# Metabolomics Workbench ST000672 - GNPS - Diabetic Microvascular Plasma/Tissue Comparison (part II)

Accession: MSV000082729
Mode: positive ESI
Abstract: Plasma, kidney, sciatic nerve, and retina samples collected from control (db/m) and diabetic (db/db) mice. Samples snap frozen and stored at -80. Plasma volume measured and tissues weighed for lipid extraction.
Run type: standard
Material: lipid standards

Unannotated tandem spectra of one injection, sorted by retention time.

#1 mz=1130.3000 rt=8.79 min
+++ [>25%]: 1130.293. ++ [5-25%]: 355.069 / 371.100 / 429.088 / 445.119. + [<5%]: 267.000 / 281.050 / 297.082 / 341.018 / 503.106 / 519.137.

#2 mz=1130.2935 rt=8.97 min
+++ [>25%]: 1130.294. ++ [5-25%]: 355.069 / 371.101 / 429.087 / 445.120. + [<5%]: 223.064 / 266.999 / 281.051 / 297.083 / 341.019 / 415.039 / 503.107 / 519.138.

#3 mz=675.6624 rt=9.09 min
+++ [>25%]: 640.628. ++ [5-25%]: 360.352 / 675.665. + [<5%]: 658.639.

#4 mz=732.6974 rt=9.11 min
+++ [>25%]: 732.697. ++ [5-25%]: 88.113. + [<5%]: 133.087 / 337.240 / 356.074 / 547.337 / 696.576 / 715.506 / 715.600.

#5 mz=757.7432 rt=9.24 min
+++ [>25%]: 100.113 / 757.742. ++ [5-25%]: 337.241 / 338.244 / 697.586. + [<5%]: 55.056 / 83.087 / 398.295 / 696.578.

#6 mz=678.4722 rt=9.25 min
+++ [>25%]: 643.636. ++ [5-25%]: 361.352 / 362.358 / 642.632. + [<5%]: 360.353 / 363.361 / 640.627 / 641.629 / 661.646.

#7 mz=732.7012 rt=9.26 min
+++ [>25%]: 732.695. ++ [5-25%]: 88.114 / 547.326. + [<5%]: 74.103 / 133.088 / 221.139 / 337.241 / 367.341 / 641.644 / 645.575 / 696.569 / 696.602 / 697.548 / 715.520 / 730.352.

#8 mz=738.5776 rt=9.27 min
+++ [>25%]: 680.621 / 738.577. ++ [5-25%]: 80.949 / 433.285 / 580.530 / 680.588 / 703.584. + [<5%]: 180.997 / 579.516 / 678.538 / 703.555 / 721.579.

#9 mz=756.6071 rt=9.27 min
+++ [>25%]: 696.583 / 756.603. ++ [5-25%]: 337.240. + [<5%]: 360.350 / 365.139 / 397.290 / 416.302 / 721.587.

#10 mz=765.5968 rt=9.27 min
+++ [>25%]: 680.620 / 765.588. ++ [5-25%]: 580.538. + [<5%]: 102.129 / 664.646 / 703.600.

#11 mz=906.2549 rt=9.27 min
+++ [>25%]: 906.256. ++ [5-25%]: 341.019 / 355.069 / 429.090. + [<5%]: 147.067 / 207.036 / 221.084 / 221.105 / 266.996 / 281.051 / 295.103 / 400.986 / 415.035 / 415.050 / 489.056 / 503.104 / 651.150 / 889.227.

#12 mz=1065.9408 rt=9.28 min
+++ [>25%]: 391.283 / 640.619. ++ [5-25%]: 149.024 / 261.148 / 279.157 / 675.662 / 1065.947. + [<5%]: 675.641.

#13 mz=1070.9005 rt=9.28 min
+++ [>25%]: 413.266 / 680.616 / 1070.897. + [<5%]: 679.610.

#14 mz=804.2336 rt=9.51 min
+++ [>25%]: 281.050 / 341.017 / 355.070 / 371.101 / 413.265 / 414.271 / 429.088 / 445.122 / 499.681 / 500.689 / 611.875 / 804.230. ++ [5-25%]: 207.033 / 223.063 / 266.997 / 297.081 / 372.095 / 498.669 / 501.695 / 503.104 / 519.141 / 612.883.

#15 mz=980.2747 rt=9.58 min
+++ [>25%]: 980.277. ++ [5-25%]: 281.051 / 355.068 / 429.088 / 503.105 / 963.727. + [<5%]: 147.066 / 207.032 / 221.084 / 267.000 / 291.232 / 295.103 / 341.018 / 369.122 / 415.037 / 655.494 / 963.245 / 977.148.

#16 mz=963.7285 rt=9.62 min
+++ [>25%]: 963.727. ++ [5-25%]: 291.232 / 655.492. + [<5%]: 347.257 / 945.717.

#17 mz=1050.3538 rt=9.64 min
+++ [>25%]: 1050.354. ++ [5-25%]: 88.114. + [<5%]: 937.568 / 990.132 / 990.570 / 997.644 / 999.798 / 1014.325 / 1015.816 / 1015.854 / 1033.574.

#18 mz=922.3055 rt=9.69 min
+++ [>25%]: 922.306. ++ [5-25%]: 221.083 / 295.100 / 369.123. + [<5%]: 147.068 / 222.082 / 223.084 / 281.047 / 282.054 / 296.103 / 297.091 / 297.105 / 355.071 / 370.120 / 371.112 / 445.133 / 860.922 / 862.549 / 862.577 / 862.624 / 886.380 / 905.287.

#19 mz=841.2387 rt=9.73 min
+++ [>25%]: 281.050 / 341.013 / 355.071 / 371.099 / 429.090 / 445.116 / 841.240. ++ [5-25%]: 207.031 / 223.063 / 266.996 / 297.079 / 372.106 / 503.099 / 737.430 / 763.504 / 764.486 / 764.510 / 764.534 / 775.557 / 776.545 / 781.479 / 794.556.

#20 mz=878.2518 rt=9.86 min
+++ [>25%]: 281.050 / 341.017 / 355.068 / 371.100 / 429.085 / 445.124 / 878.253. ++ [5-25%]: 147.066 / 207.031 / 223.061 / 266.998 / 297.078 / 356.071 / 369.113 / 372.095 / 415.030 / 446.111 / 503.108 / 817.649 / 818.430 / 843.700. + [<5%]: 221.087.

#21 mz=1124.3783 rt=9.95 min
+++ [>25%]: 1124.370. ++ [5-25%]: 88.115 / 1059.783. + [<5%]: 355.072 / 429.098 / 900.703 / 927.198 / 948.839 / 986.772 / 987.730 / 1029.749 / 1036.445 / 1047.722 / 1062.668 / 1064.212 / 1064.624 / 1064.720 / 1064.751 / 1064.843 / 1088.073 / 1089.829 / 1106.637.

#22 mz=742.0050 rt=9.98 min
+++ [>25%]: 577.850 / 742.006. ++ [5-25%]: 659.929. + [<5%]: 576.848.

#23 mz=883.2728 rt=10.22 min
+++ [>25%]: 883.276. ++ [5-25%]: 578.816 / 579.821 / 580.829 / 581.832 / 610.874 / 611.879 / 612.883. + [<5%]: 577.810 / 582.838 / 609.866 / 613.891 / 801.696.

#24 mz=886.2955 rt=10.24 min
+++ [>25%]: 581.835 / 886.288. ++ [5-25%]: 613.893. + [<5%]: 580.828 / 582.839 / 612.890 / 614.895.

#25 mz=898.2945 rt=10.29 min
+++ [>25%]: 898.297. ++ [5-25%]: 593.838 / 594.843 / 595.849 / 596.854 / 609.867 / 610.870 / 611.880. + [<5%]: 592.839 / 597.858 / 598.861 / 599.496 / 601.517 / 608.861 / 610.839 / 612.890 / 613.882 / 613.910 / 881.782.

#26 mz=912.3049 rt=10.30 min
+++ [>25%]: 912.313. ++ [5-25%]: 607.850 / 608.857 / 609.865 / 610.873 / 611.878 / 612.884. + [<5%]: 606.847 / 613.890 / 614.889.

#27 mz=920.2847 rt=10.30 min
+++ [>25%]: 613.890 / 614.895 / 615.900. + [<5%]: 616.900.

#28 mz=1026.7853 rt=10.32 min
+++ [>25%]: 355.069 / 371.101 / 429.087 / 445.117 / 1026.791. ++ [5-25%]: 223.068 / 266.999 / 281.051 / 341.016 / 356.073 / 372.100 / 430.091 / 431.081 / 446.118 / 503.109 / 519.151. + [<5%]: 207.031 / 221.084 / 282.053 / 342.018 / 357.076 / 925.307.

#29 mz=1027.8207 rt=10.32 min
+++ [>25%]: 281.052 / 355.069 / 356.064 / 371.103 / 372.100 / 373.100 / 429.087 / 445.119. ++ [5-25%]: 223.062 / 266.998 / 282.051 / 297.084 / 341.018 / 342.022 / 357.067 / 430.091 / 431.084 / 446.119 / 447.120 / 503.114 / 505.110 / 922.297.

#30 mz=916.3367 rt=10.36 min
+++ [>25%]: 611.878 / 612.884 / 916.336. ++ [5-25%]: 610.872 / 613.890. + [<5%]: 614.892.
